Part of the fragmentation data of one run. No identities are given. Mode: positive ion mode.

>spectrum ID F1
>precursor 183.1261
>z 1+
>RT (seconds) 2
Mass	norm. int.
155.0911	100.0
138.1421	97.8
127.1030	13.5
69.9981	7.2
156.0730	6.5
139.0971	4.9
86.0131	2.7
//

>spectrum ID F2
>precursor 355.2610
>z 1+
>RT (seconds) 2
Mass	norm. int.
155.1091	100.0
127.1621	73.7
137.1360	10.5
156.0791	6.1
128.1500	2.6
//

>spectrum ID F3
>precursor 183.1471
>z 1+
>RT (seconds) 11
Mass	norm. int.
155.1461	100.0
127.0671	11.7
156.1651	8.8
70.0361	5.1
85.9691	2.2
//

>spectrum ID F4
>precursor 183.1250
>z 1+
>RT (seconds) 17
Mass	norm. int.
155.1930	100.0
138.1411	85.7
127.0271	12.0
156.1041	6.4
70.0670	5.6
139.1571	4.0
86.1031	3.2
126.1560	2.3
//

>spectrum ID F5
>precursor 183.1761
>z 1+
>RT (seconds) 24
Mass	norm. int.
155.1261	100.0
138.1391	98.4
127.0811	10.7
139.0931	8.5
156.1411	8.0
70.0551	6.0
86.0451	2.7
//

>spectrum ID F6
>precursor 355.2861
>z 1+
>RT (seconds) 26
Mass	norm. int.
155.1441	100.0
127.1011	93.4
137.1360	10.6
109.1260	8.4
156.1360	7.8
128.0790	5.6
145.0950	2.5
229.1710	2.1
//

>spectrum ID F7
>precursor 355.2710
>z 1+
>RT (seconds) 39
Mass	norm. int.
155.1221	100.0
127.0751	67.0
156.1251	15.3
137.1431	11.2
128.1180	3.9
//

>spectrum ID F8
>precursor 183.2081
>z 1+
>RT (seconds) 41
Mass	norm. int.
138.1261	100.0
155.1301	92.5
156.1151	10.8
127.0561	9.2
139.1321	9.0
69.9201	6.5
//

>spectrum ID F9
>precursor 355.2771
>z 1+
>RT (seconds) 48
Mass	norm. int.
155.1301	100.0
127.1091	64.2
137.1650	17.7
109.1190	8.2
128.1051	5.1
156.1691	2.9
201.2580	2.3
//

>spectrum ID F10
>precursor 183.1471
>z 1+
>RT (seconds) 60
Mass	norm. int.
155.1671	100.0
127.1011	12.1
139.1770	6.2
70.0440	6.0
156.1571	5.4
86.1181	2.7
//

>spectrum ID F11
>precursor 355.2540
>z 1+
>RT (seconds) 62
Mass	norm. int.
155.0661	100.0
127.1201	78.2
109.0690	12.1
156.1531	9.0
128.0871	5.5
294.8820	3.6
//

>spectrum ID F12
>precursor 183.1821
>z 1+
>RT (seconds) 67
Mass	norm. int.
138.1350	100.0
155.1651	99.7
156.1411	12.0
127.1050	10.7
139.1000	8.2
70.0181	5.9
86.0901	2.9
//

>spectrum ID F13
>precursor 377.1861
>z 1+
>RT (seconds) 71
Mass	norm. int.
232.1781	100.0
198.1130	66.8
359.1820	59.3
341.1571	43.1
360.1711	15.2
317.2001	12.6
329.2061	11.4
233.1691	11.4
234.1021	10.7
214.1791	10.6
199.1350	10.1
216.1721	9.6
342.1960	9.3
293.1530	8.9
306.1811	6.0
180.1431	4.9
311.1270	4.0
245.1650	3.6
246.0401	3.5
150.0311	3.1
290.1660	2.9
323.0811	2.8
//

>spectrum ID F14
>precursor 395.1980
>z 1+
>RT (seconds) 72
Mass	norm. int.
377.2070	100.0
216.1141	28.9
378.1390	23.5
359.2021	16.0
234.1591	11.2
198.1571	6.3
341.1901	4.9
232.1231	4.7
251.1731	3.6
306.0911	3.2
275.1471	2.8
379.0721	2.7
376.3711	2.6
317.2531	2.2
360.1471	2.1
//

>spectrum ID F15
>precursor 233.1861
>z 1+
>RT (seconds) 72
Mass	norm. int.
215.1441	100.0
216.1201	37.9
198.0950	26.3
72.1051	7.2
143.1420	6.8
167.1431	6.5
//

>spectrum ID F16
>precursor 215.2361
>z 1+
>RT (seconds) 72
Mass	norm. int.
198.0941	100.0
84.0841	14.8
167.1571	10.2
70.0361	7.1
72.0841	5.1
146.0921	4.1
150.1081	2.7
199.0930	2.6
156.1031	2.1
//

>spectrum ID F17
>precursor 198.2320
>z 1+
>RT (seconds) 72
Mass	norm. int.
154.1041	100.0
110.1021	95.4
69.9911	26.5
180.1161	20.8
168.0921	20.1
126.1220	17.7
111.1121	13.8
124.1041	13.7
155.0420	11.3
152.1081	10.2
108.1020	8.6
150.1271	8.0
138.1441	7.3
84.0940	5.7
140.1121	4.2
112.0981	4.1
136.1541	3.8
82.0751	3.5
97.0281	3.3
129.0881	3.3
170.0691	3.2
72.0111	3.1
//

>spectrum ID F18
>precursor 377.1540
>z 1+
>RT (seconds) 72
Mass	norm. int.
360.1490	100.0
359.2171	24.0
361.1470	18.9
306.1291	11.0
216.1411	10.4
198.1801	8.1
288.1581	6.5
317.1901	5.6
341.1991	4.5
234.0981	4.3
304.1550	3.8
232.1320	3.7
308.1501	3.5
358.1530	3.2
342.1120	2.9
368.2331	2.6
233.1761	2.2
//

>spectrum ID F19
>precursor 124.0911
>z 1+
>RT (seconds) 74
Mass	norm. int.
81.0551	100.0
95.0111	42.6
107.0501	24.9
69.0391	12.5
95.9621	6.3
55.9571	5.5
97.1061	5.3
81.9620	2.3
//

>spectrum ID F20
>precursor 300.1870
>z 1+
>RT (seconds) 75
Mass	norm. int.
240.1461	100.0
283.1431	75.2
282.1580	72.5
241.1191	50.4
268.1181	33.2
223.0851	15.8
211.1361	15.4
284.1250	15.1
265.1391	14.4
256.0941	13.0
281.2061	12.4
269.0840	9.0
112.0681	7.6
186.0481	7.4
208.1501	6.7
273.1080	6.5
241.9331	6.4
271.0451	6.3
266.2081	6.3
257.0690	5.5
222.1881	5.4
226.0860	5.3
//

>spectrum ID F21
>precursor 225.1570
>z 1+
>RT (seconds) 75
Mass	norm. int.
177.1571	100.0
207.1291	51.6
164.0811	31.6
178.1381	15.5
148.1251	7.7
165.1301	4.8
208.0830	4.4
161.0441	3.9
162.0471	3.6
136.1530	3.0
120.0731	2.1
//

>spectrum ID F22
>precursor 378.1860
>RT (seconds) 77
Mass	norm. int.
360.1731	100.0
342.1821	47.9
312.1441	34.6
359.1741	20.4
361.1411	14.5
216.1611	8.8
324.1250	7.9
234.0911	7.8
306.1941	7.2
341.1911	6.3
198.1641	5.2
317.0791	5.0
288.1030	4.3
232.1221	3.9
369.2861	3.0
287.1490	2.6
261.1311	2.2
308.2291	2.2
304.1710	2.2
305.1320	2.1
215.0800	2.1
288.9671	2.0
//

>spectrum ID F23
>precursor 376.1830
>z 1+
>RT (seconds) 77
Mass	norm. int.
360.1240	100.0
359.1560	38.9
358.1790	33.2
286.1690	24.6
357.2141	10.5
306.1421	9.3
232.0921	8.4
317.1761	8.3
341.2570	8.2
340.1230	7.5
198.1541	7.1
287.0381	5.8
288.1020	5.7
310.2161	4.3
305.1031	4.3
171.0291	4.2
367.2701	3.9
323.2931	3.8
360.9501	3.5
216.1871	3.4
329.1811	3.1
233.0991	2.9
//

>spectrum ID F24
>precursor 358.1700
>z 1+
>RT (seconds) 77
Mass	norm. int.
171.1001	100.0
341.1530	43.7
340.1771	32.2
342.1041	28.4
213.0871	18.0
175.0061	15.3
310.1371	14.4
323.0821	13.4
331.1121	11.6
172.1151	11.3
125.1130	10.5
298.1811	10.2
322.1731	9.2
299.1261	9.2
329.1421	6.6
339.2131	6.4
312.9821	5.5
281.1800	5.1
305.1340	4.9
283.1880	4.4
214.1111	3.9
328.0331	3.9
//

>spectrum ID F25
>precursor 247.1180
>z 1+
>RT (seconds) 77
Mass	norm. int.
229.1810	100.0
181.1181	36.7
231.1341	24.0
202.9281	19.4
168.1041	17.4
212.1760	16.9
230.1281	13.6
84.1171	9.1
86.0621	9.1
219.0201	5.8
211.1411	4.4
172.8631	2.6
194.1611	2.5
164.1191	2.5
220.0220	2.1
151.1201	2.1
//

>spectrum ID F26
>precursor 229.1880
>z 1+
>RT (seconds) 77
Mass	norm. int.
212.1561	100.0
181.1371	46.1
84.0551	23.5
211.1881	7.3
212.8861	5.8
164.1041	3.3
214.2441	3.1
98.1121	3.1
//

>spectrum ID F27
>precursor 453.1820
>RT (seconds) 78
Mass	norm. int.
435.1750	100.0
417.2180	32.9
434.1951	32.4
387.1581	9.5
416.1931	7.8
436.2151	7.3
369.1861	6.8
399.1301	5.2
309.1210	5.1
291.1811	4.6
443.8971	3.8
214.0411	2.9
409.2081	2.9
232.0911	2.8
290.1221	2.7
308.1630	2.6
272.1761	2.4
332.1770	2.3
375.1420	2.2
418.0650	2.1
428.8981	2.1
423.2361	2.1
//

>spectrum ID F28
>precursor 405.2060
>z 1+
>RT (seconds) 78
Mass	norm. int.
369.1990	100.0
368.2090	88.5
386.2161	81.5
387.1920	80.9
339.1790	60.5
338.1461	51.6
388.1681	30.3
260.1871	19.2
370.2391	18.7
340.1891	18.5
316.1441	14.3
351.1121	13.2
261.1291	11.9
395.3501	10.6
350.1821	6.7
396.2761	5.3
375.9931	4.8
262.1810	4.5
242.2101	4.3
274.1630	4.3
333.2050	4.1
352.1261	4.0
//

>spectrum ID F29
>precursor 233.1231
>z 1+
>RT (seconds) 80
Mass	norm. int.
215.1310	100.0
216.1211	41.0
198.1631	25.6
143.1601	7.9
72.0210	7.7
167.1480	6.9
70.0380	2.3
//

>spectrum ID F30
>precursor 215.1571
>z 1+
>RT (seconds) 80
Mass	norm. int.
198.1651	100.0
84.0431	13.0
167.1461	10.3
70.0271	6.4
72.0621	4.9
146.0781	3.6
150.0711	3.1
199.1291	2.8
//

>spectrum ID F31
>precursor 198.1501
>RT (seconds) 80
Mass	norm. int.
154.0881	100.0
110.0550	90.7
180.0901	30.2
108.0091	19.0
168.1371	18.7
111.0591	16.9
124.0870	16.5
152.1010	15.8
155.0341	11.3
126.1510	9.3
134.0740	8.0
136.0651	6.6
169.9001	6.5
111.9411	6.2
84.1170	6.0
126.9971	5.5
96.0030	5.3
161.9031	4.9
167.1150	4.9
71.1000	4.8
151.0710	4.6
138.0200	4.4
//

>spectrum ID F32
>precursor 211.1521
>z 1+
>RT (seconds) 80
Mass	norm. int.
193.0680	100.0
150.0221	80.9
166.0671	60.5
194.0621	49.0
149.0851	30.6
176.0631	22.0
192.2251	9.7
152.1201	9.4
151.0190	6.0
132.1211	4.8
148.0811	4.2
167.0800	3.4
106.1011	3.3
195.1271	2.5
//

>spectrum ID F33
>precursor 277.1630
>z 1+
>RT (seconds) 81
Mass	norm. int.
259.1411	100.0
234.0941	49.2
249.1951	32.1
235.0491	23.9
260.0461	21.1
140.1201	19.4
211.1161	12.5
241.1941	7.6
233.1301	7.4
232.1371	7.4
110.0291	6.5
250.1261	6.0
242.1220	5.3
218.1581	3.9
146.0451	3.8
133.1220	3.8
231.1091	3.4
193.2161	3.4
216.1640	3.3
236.0690	3.0
116.0751	2.6
261.1561	2.5
//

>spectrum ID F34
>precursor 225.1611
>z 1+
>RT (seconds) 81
Mass	norm. int.
177.0831	100.0
207.1361	47.9
164.0841	32.3
178.1231	11.5
148.0931	7.4
208.0891	7.1
162.1790	5.2
165.0421	4.9
136.0321	4.6
161.1451	4.0
154.0931	2.3
//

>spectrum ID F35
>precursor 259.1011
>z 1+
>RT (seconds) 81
Mass	norm. int.
211.0771	100.0
223.0611	70.8
241.1341	47.2
213.1151	45.5
115.1151	39.7
242.0511	31.3
146.1131	12.4
178.0991	11.4
224.0071	10.9
195.1561	7.6
128.1031	7.4
114.0761	6.7
165.0091	5.8
214.1321	5.7
116.0671	5.4
198.0661	5.1
217.0921	4.6
193.1941	4.4
110.0641	4.2
168.1500	4.1
215.0911	3.5
113.1130	3.3
//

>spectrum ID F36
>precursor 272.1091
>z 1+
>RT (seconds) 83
Mass	norm. int.
254.0450	100.0
255.0581	56.0
224.1600	47.8
212.0601	27.8
253.0330	25.7
194.1231	25.6
198.1120	20.3
180.0431	15.9
197.0981	14.3
227.9811	12.5
211.1661	11.8
239.0831	11.5
152.1441	10.2
162.0981	10.2
186.0181	10.1
241.9790	10.0
230.0801	9.9
262.2041	9.8
185.1090	9.4
140.0530	8.9
196.0140	8.9
218.9701	8.9
//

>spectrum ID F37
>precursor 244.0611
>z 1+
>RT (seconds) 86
Mass	norm. int.
143.0141	100.0
124.0141	43.3
226.1020	21.1
208.1331	18.4
153.9831	12.1
199.1491	10.9
187.0081	6.2
185.1450	4.7
225.0771	4.6
171.1041	4.3
173.0850	4.2
167.0300	3.3
209.1260	2.4
227.0111	2.3
112.9940	2.2
//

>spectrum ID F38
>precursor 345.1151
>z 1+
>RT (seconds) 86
Mass	norm. int.
230.9991	100.0
255.0501	76.6
327.1071	71.7
326.1620	55.1
327.9691	37.7
271.0141	37.0
309.0641	25.4
278.0311	21.0
256.1641	19.1
308.1850	18.1
200.0371	17.2
316.0010	15.9
301.0730	15.5
158.0091	15.0
301.8891	13.7
284.1930	13.5
310.0750	10.0
279.1831	9.8
272.1270	9.5
286.2141	9.0
253.0220	8.2
258.1320	7.4
//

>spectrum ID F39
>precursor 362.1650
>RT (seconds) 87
Mass	norm. int.
344.1880	100.0
326.1340	80.6
296.1551	80.5
343.1951	18.5
272.0860	8.9
345.2251	7.7
352.4201	6.9
271.1190	6.7
326.8880	6.1
332.2050	6.1
297.0911	5.6
295.0300	4.9
218.1521	4.8
291.0490	4.8
246.8551	4.6
242.0671	4.5
216.1500	4.4
308.0930	4.3
334.2210	4.0
298.1130	4.0
199.0741	3.9
290.1130	3.8
//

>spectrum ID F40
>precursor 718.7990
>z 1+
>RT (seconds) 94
Mass	norm. int.
582.8210	100.0
446.8801	84.2
650.8021	35.8
514.8051	18.9
378.8831	16.2
566.9971	9.8
446.1251	7.8
430.9581	7.5
582.1481	6.6
498.8720	5.9
242.9670	5.9
634.9100	5.1
310.9000	4.0
447.9590	3.4
583.7581	3.2
649.8030	2.5
362.9510	2.4
651.7471	2.3
//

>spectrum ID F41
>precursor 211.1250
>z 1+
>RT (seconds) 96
Mass	norm. int.
165.1031	100.0
183.1641	82.3
164.1351	56.8
192.1081	49.9
182.1711	47.0
141.0741	41.0
98.1251	11.5
193.0581	10.9
86.0611	9.3
97.1331	8.0
166.1181	7.2
120.1211	5.2
125.1291	4.5
184.1461	3.9
169.0071	2.1
142.0221	2.0
//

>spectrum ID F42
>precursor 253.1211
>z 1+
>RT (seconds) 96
Mass	norm. int.
210.1091	100.0
211.1370	38.5
225.1481	26.5
193.1691	7.6
236.1061	7.4
192.1661	6.2
112.0930	6.0
226.0081	5.3
235.1661	5.2
140.0800	4.8
212.1511	4.6
237.0871	2.2
//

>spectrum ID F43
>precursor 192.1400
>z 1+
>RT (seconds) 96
Mass	norm. int.
164.1241	100.0
147.0191	19.2
165.1010	18.4
175.0121	15.4
97.0251	11.0
125.1261	6.6
70.0591	5.0
174.0650	3.9
148.1301	3.7
67.8980	3.1
97.9690	2.4
176.1911	2.2
79.9561	2.2
//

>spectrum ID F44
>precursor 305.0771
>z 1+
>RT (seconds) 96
Mass	norm. int.
245.0121	100.0
275.0881	15.3
245.7731	12.2
203.0081	2.9
//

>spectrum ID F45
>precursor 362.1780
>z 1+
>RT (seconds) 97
Mass	norm. int.
344.0400	100.0
345.1331	77.2
343.1301	29.6
326.1300	24.8
295.0770	21.8
275.1011	21.7
303.1010	21.6
334.1530	20.1
353.9621	20.0
245.0701	19.5
195.1531	18.5
314.0811	17.0
288.1171	16.3
319.1510	14.3
297.0200	14.1
218.0450	14.0
346.0500	13.9
296.0010	12.1
333.1891	12.1
217.1961	12.0
315.3390	11.8
302.1941	11.5
//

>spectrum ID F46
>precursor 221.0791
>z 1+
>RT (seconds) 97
Mass	norm. int.
176.9811	100.0
146.9741	34.8
202.1281	15.6
164.8650	5.0
203.1061	4.9
//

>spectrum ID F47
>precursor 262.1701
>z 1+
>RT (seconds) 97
Mass	norm. int.
244.0991	100.0
196.1221	41.6
201.1091	26.4
226.1191	22.4
208.0831	15.0
245.0671	14.2
243.2561	10.1
130.0881	9.4
100.1241	7.8
202.1131	6.6
142.0721	4.9
196.9460	4.4
118.0890	4.2
195.0520	3.4
178.0971	3.2
233.1521	2.8
101.1291	2.6
144.0581	2.5
136.1301	2.2
203.0821	2.2
227.1651	2.2
84.0750	2.1
//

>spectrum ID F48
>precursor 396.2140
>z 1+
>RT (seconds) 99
Mass	norm. int.
322.1381	100.0
211.1200	96.2
378.1721	49.8
360.1411	30.4
336.1790	25.8
306.1320	25.0
379.1460	23.6
323.1261	22.9
366.2401	14.7
361.1571	9.9
308.1641	9.1
210.1341	8.3
212.1471	7.5
305.1081	7.1
238.0911	7.1
369.1830	6.9
348.1521	6.7
253.0831	6.3
307.0970	6.2
188.1071	6.0
377.0881	5.3
256.1060	5.0
//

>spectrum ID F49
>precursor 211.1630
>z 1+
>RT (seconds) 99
Mass	norm. int.
165.0971	100.0
183.0931	90.4
141.0471	34.8
166.1231	12.2
184.0860	11.3
164.0860	9.2
98.1010	9.0
86.1110	8.8
182.1041	6.7
169.0490	5.8
141.9951	5.1
192.0760	3.2
123.1061	2.6
193.1000	2.3
97.0181	2.1
//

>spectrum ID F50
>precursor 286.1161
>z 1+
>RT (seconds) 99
Mass	norm. int.
189.0741	100.0
115.1261	17.0
211.1211	12.7
171.0761	8.6
190.0450	5.5
188.1441	4.8
116.0481	3.7
269.1410	2.9
//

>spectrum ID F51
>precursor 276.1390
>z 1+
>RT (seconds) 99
Mass	norm. int.
258.0311	100.0
259.0571	46.0
132.0671	21.6
218.2031	19.2
144.0060	14.7
248.1191	12.6
210.1330	7.2
249.1021	5.7
230.9821	4.8
230.0781	4.5
241.1481	4.2
187.0110	4.1
240.1231	3.3
245.9920	2.8
211.0350	2.7
234.1360	2.7
227.9730	2.6
235.0541	2.6
129.0280	2.5
167.0740	2.4
215.1330	2.0
//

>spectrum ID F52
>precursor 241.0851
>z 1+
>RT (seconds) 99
Mass	norm. int.
223.1391	100.0
222.1851	99.3
129.1051	55.2
193.1191	45.5
212.1351	18.7
196.0650	18.2
128.1311	18.1
195.0781	17.5
197.0671	16.5
198.1621	12.8
213.1821	11.7
205.1851	11.5
224.1131	10.7
114.1061	10.5
181.0161	9.8
194.1871	8.4
180.0761	7.4
130.1370	7.0
152.1011	6.4
138.1551	5.7
84.0950	5.6
167.0840	5.2
//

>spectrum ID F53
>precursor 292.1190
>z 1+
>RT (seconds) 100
Mass	norm. int.
274.1441	100.0
244.0071	42.7
226.1060	30.6
210.0900	18.9
275.0851	14.6
203.1131	11.6
147.9981	11.5
247.1161	9.9
245.9521	7.7
238.0950	6.5
131.0001	6.1
255.9661	5.2
233.0690	4.8
130.0471	4.7
250.0731	4.5
160.1130	4.2
264.1561	4.2
207.8801	3.6
232.0171	3.4
228.1280	3.1
102.0521	3.1
204.1731	3.0
//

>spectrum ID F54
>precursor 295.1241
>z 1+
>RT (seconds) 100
Mass	norm. int.
277.1060	100.0
276.1100	48.2
265.1160	46.5
234.0951	34.6
266.1770	34.1
169.0300	32.8
236.2140	25.8
267.0650	25.4
278.0091	23.4
150.1391	20.7
196.0991	19.4
248.0661	18.1
235.1891	18.0
205.0410	15.6
247.1121	13.6
211.1241	12.7
218.9521	12.7
136.0381	12.4
250.2881	11.2
195.1020	11.2
249.1190	11.2
164.0510	11.0
//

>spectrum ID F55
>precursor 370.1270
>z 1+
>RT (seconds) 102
Mass	norm. int.
304.1381	100.0
334.1801	54.8
352.1431	49.8
226.1741	9.4
304.9111	7.0
207.1681	6.4
316.1860	5.8
353.1230	4.5
335.0311	3.6
351.2180	2.9
322.2070	2.8
//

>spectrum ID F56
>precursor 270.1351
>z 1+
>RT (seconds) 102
Mass	norm. int.
211.0911	100.0
210.1461	49.5
253.1051	18.7
212.0531	9.6
252.2251	3.7
192.1320	3.3
254.0371	3.0
//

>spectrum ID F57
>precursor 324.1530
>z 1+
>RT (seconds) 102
Mass	norm. int.
306.0701	100.0
156.0111	47.7
162.0761	25.0
144.0760	23.3
288.0891	13.6
138.0461	11.7
307.0651	11.5
126.0871	8.5
204.0231	6.4
258.0221	6.0
156.8281	5.1
246.0901	4.7
270.1011	4.3
237.1621	4.2
305.1731	4.1
288.9820	3.9
240.1731	3.5
96.0951	2.8
186.0750	2.7
180.1401	2.7
228.0881	2.4
98.0131	2.2
//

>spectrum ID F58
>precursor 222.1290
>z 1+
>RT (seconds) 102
Mass	norm. int.
204.0751	100.0
186.0641	38.5
95.9981	11.2
187.0811	9.7
204.9711	9.0
168.0951	8.6
97.0750	5.1
127.0441	4.9
126.0331	4.8
149.9850	2.7
98.8851	2.2
72.0320	2.1
//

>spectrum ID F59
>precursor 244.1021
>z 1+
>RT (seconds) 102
Mass	norm. int.
196.1060	100.0
198.1080	99.9
97.0071	27.5
226.0641	21.2
150.0851	18.3
168.0521	15.9
143.0641	14.6
197.0161	12.1
198.9991	11.2
216.1391	8.0
180.1201	7.1
112.1081	3.7
199.8991	3.7
154.0931	3.5
225.0921	3.5
226.8971	3.4
186.1691	3.0
144.1320	2.9
151.0380	2.0
//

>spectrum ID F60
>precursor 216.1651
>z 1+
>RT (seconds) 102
Mass	norm. int.
84.0131	100.0
198.0901	79.0
72.0591	51.2
156.0571	31.5
180.0690	20.1
114.0751	16.1
199.0371	16.0
126.0851	13.7
138.0511	13.0
138.9540	11.2
96.0581	10.0
85.0001	8.8
127.1521	8.5
144.1091	8.2
142.0470	7.4
170.0620	6.4
168.0051	6.2
99.1301	6.0
96.9681	5.5
188.0430	5.0
73.0330	4.9
157.0640	4.6
//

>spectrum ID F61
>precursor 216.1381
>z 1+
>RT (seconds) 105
Mass	norm. int.
97.0771	100.0
170.0961	83.6
168.0611	76.6
143.0391	43.7
140.0601	25.6
198.1501	23.5
144.0621	14.2
149.0920	12.7
98.0970	11.8
122.1410	10.5
188.0650	7.0
169.0310	6.9
84.0371	6.8
170.9870	6.4
173.9700	4.6
69.0211	4.5
137.1611	4.4
148.1441	3.8
186.1291	3.6
112.0680	3.4
172.0300	3.2
199.0320	2.8
//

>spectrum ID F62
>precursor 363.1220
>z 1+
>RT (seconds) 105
Mass	norm. int.
345.2001	100.0
297.1660	37.4
344.1571	28.2
346.0611	27.8
195.0981	10.6
219.1621	9.0
314.0380	6.6
326.0301	6.4
298.1010	6.1
327.0680	4.8
335.2310	4.6
292.0521	4.5
334.1571	4.4
302.1060	4.1
328.1171	3.4
265.1160	3.3
318.2090	3.3
316.1690	3.3
315.1060	2.6
238.1261	2.5
231.0891	2.5
285.8761	2.4
//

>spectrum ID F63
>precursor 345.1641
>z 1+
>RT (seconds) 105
Mass	norm. int.
297.1100	100.0
327.1771	28.3
326.1620	10.3
308.9030	10.0
297.8591	9.1
328.0331	7.2
195.0850	6.1
247.0841	3.6
300.3741	3.6
299.2050	3.3
196.1350	2.4
263.0970	2.3
237.9710	2.1
//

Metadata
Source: Trichophyton erinacei
Acquired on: Orbitrap Fusion
This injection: strain: IMI 101051; extract: HP-20 resin, acetone eluate; medium: Sabouraud dextrose broth; material: culture broth extract
Project: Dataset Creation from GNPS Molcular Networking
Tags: Hedgehog, Trichophyton, Benzylpenicillin
